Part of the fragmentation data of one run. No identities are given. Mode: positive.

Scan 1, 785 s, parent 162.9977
80.945: 7.4,
105.033: 32.9,
116.966: 18.2,
121.095: 6.3,
121.958: 66.6,
138.986: 6.3,
139.982: 100.0,
140.030: 7.7,
145.008: 13.9,
151.018: 7.0

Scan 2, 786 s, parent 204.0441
97.007: 2.2,
121.958: 18.1,
125.003: 2.2,
133.007: 4.0,
139.982: 35.2,
145.007: 31.6,
151.018: 9.0,
162.030: 2.9,
163.018: 100.0,
181.029: 43.3

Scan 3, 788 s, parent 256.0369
85.076: 4.7,
113.071: 80.8,
171.021: 100.0,
187.016: 66.5,
189.032: 56.3,
205.027: 18.4,
212.048: 8.7,
215.011: 61.9,
233.022: 30.7,
256.038: 4.3

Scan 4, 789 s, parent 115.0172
56.050: 11.6,
58.065: 100.0,
71.029: 4.0,
87.092: 65.9

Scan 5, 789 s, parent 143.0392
56.965: 5.7,
70.013: 6.0,
78.997: 4.6,
79.018: 52.6,
88.023: 49.3,
97.008: 10.7,
97.028: 3.9,
102.013: 6.4,
118.968: 4.5,
120.024: 100.0

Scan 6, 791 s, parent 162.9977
80.931: 4.8,
80.945: 8.4,
105.033: 29.7,
116.966: 18.7,
121.958: 56.7,
138.986: 5.0,
139.982: 100.0,
140.030: 6.3,
145.008: 14.3,
151.018: 6.2

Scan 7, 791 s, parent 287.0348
113.071: 1.8,
149.013: 1.7,
155.975: 1.2,
164.985: 11.3,
204.982: 44.2,
222.899: 5.6,
222.993: 100.0,
225.885: 1.5,
244.951: 5.6,
246.008: 9.2

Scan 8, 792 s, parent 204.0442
97.008: 2.4,
121.958: 16.3,
133.008: 5.0,
139.982: 38.6,
145.007: 34.7,
151.018: 8.3,
162.031: 3.0,
163.018: 100.0,
181.029: 44.3,
186.034: 3.2

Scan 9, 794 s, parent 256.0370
113.071: 89.2,
171.021: 100.0,
173.910: 4.3,
187.016: 64.0,
189.032: 55.2,
205.027: 18.1,
212.048: 8.8,
215.011: 59.9,
233.022: 34.1,
256.038: 5.3

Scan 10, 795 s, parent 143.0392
56.965: 5.3,
70.013: 5.1,
78.997: 4.7,
79.018: 43.4,
88.023: 41.8,
97.008: 10.3,
102.013: 6.7,
118.968: 4.1,
120.024: 100.0,
143.040: 3.2

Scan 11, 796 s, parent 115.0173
56.050: 12.5,
58.065: 100.0,
71.029: 2.9,
87.092: 64.7

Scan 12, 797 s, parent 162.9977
80.931: 4.7,
80.945: 8.4,
105.033: 28.0,
116.966: 18.1,
121.958: 62.0,
138.986: 4.6,
139.982: 100.0,
140.030: 6.2,
145.008: 10.9,
151.018: 7.0

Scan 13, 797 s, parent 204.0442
121.958: 13.9,
133.008: 4.8,
139.982: 33.2,
145.008: 35.3,
151.018: 7.6,
162.031: 3.6,
163.018: 100.0,
181.029: 47.1,
186.034: 2.6,
204.045: 2.3

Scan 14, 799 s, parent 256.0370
85.076: 4.9,
113.071: 86.1,
171.021: 100.0,
173.911: 7.6,
187.016: 66.6,
189.032: 56.8,
205.027: 14.4,
212.048: 7.6,
215.011: 62.4,
233.022: 33.3

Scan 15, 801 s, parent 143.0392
56.965: 3.4,
70.013: 3.9,
78.997: 5.6,
79.018: 30.4,
88.023: 29.4,
97.008: 10.6,
102.013: 7.0,
118.968: 3.7,
120.024: 100.0,
143.040: 3.1

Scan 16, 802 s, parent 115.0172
56.050: 13.0,
58.065: 100.0,
71.029: 3.3,
87.092: 64.0

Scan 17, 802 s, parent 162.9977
80.931: 4.6,
80.945: 9.0,
97.008: 5.1,
105.033: 32.8,
116.966: 17.7,
121.958: 55.9,
138.986: 5.3,
139.982: 100.0,
145.008: 14.8,
151.018: 8.0

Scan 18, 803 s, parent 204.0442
121.958: 13.4,
125.003: 2.4,
133.008: 4.4,
139.982: 32.0,
145.007: 35.2,
151.018: 8.4,
162.030: 3.5,
163.018: 100.0,
181.029: 46.0,
186.034: 2.3

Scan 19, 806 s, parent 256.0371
113.071: 95.5,
171.021: 100.0,
173.910: 10.3,
187.016: 72.9,
189.032: 57.8,
205.027: 17.7,
212.048: 9.8,
214.990: 7.9,
215.011: 65.9,
233.022: 34.1

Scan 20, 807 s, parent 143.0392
56.965: 2.4,
70.013: 3.0,
78.997: 4.0,
79.018: 23.8,
88.023: 22.1,
97.008: 10.9,
102.013: 5.9,
118.967: 3.3,
120.024: 100.0,
143.040: 2.7

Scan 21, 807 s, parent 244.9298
164.984: 15.0,
180.888: 5.3,
180.956: 14.6,
186.008: 35.6,
198.937: 4.3,
203.061: 5.5,
203.904: 100.0,
204.018: 26.7,
221.913: 5.5,
222.031: 22.1

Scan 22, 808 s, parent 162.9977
80.945: 6.8,
97.008: 5.0,
105.033: 29.6,
116.966: 15.6,
121.958: 58.0,
133.008: 4.3,
138.986: 4.7,
139.982: 100.0,
145.008: 15.4,
151.018: 8.6

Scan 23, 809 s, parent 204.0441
121.958: 11.5,
133.008: 3.7,
139.982: 26.7,
145.008: 34.6,
151.018: 9.0,
162.031: 3.3,
163.018: 100.0,
181.029: 49.4,
186.034: 2.6,
204.045: 2.3

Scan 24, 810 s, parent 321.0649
199.008: 18.2,
211.008: 18.4,
224.927: 20.7,
228.968: 43.4,
229.019: 100.0,
246.979: 65.6,
256.840: 7.3,
274.852: 24.6

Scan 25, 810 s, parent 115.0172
56.050: 12.9,
58.065: 100.0,
71.029: 5.1,
87.092: 70.7

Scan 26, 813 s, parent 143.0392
60.958: 1.9,
60.987: 2.6,
78.997: 4.6,
79.018: 12.9,
88.023: 12.4,
97.008: 10.5,
102.013: 6.0,
118.968: 3.2,
120.024: 100.0,
143.040: 2.9

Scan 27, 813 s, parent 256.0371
113.071: 82.5,
135.024: 8.0,
171.021: 100.0,
187.017: 60.3,
189.032: 58.4,
205.027: 14.9,
212.048: 7.8,
214.991: 14.2,
215.011: 50.1,
233.021: 35.4

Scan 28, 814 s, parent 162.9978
80.931: 5.3,
80.945: 7.1,
97.008: 6.1,
105.033: 36.0,
116.966: 16.9,
121.958: 69.1,
138.986: 4.8,
139.982: 100.0,
145.008: 19.2,
151.018: 10.5

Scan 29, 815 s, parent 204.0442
97.008: 2.6,
121.958: 10.0,
133.008: 4.3,
139.982: 20.2,
145.008: 34.0,
151.018: 9.0,
162.031: 3.9,
163.018: 100.0,
181.029: 46.7,
204.045: 2.4

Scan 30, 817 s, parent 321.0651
113.964: 5.6,
149.012: 5.7,
199.008: 9.0,
211.007: 15.1,
224.927: 8.3,
228.968: 58.6,
229.018: 100.0,
246.979: 75.7,
256.843: 7.7,
274.852: 24.4

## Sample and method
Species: Equus quagga boehmi
Acquired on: Q Exactive
Extract: 50% methanol
Material: feces
Method: LC-MS/MS, Q Exactive, DDA
Project: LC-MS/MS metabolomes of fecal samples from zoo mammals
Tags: Feces
MassIVE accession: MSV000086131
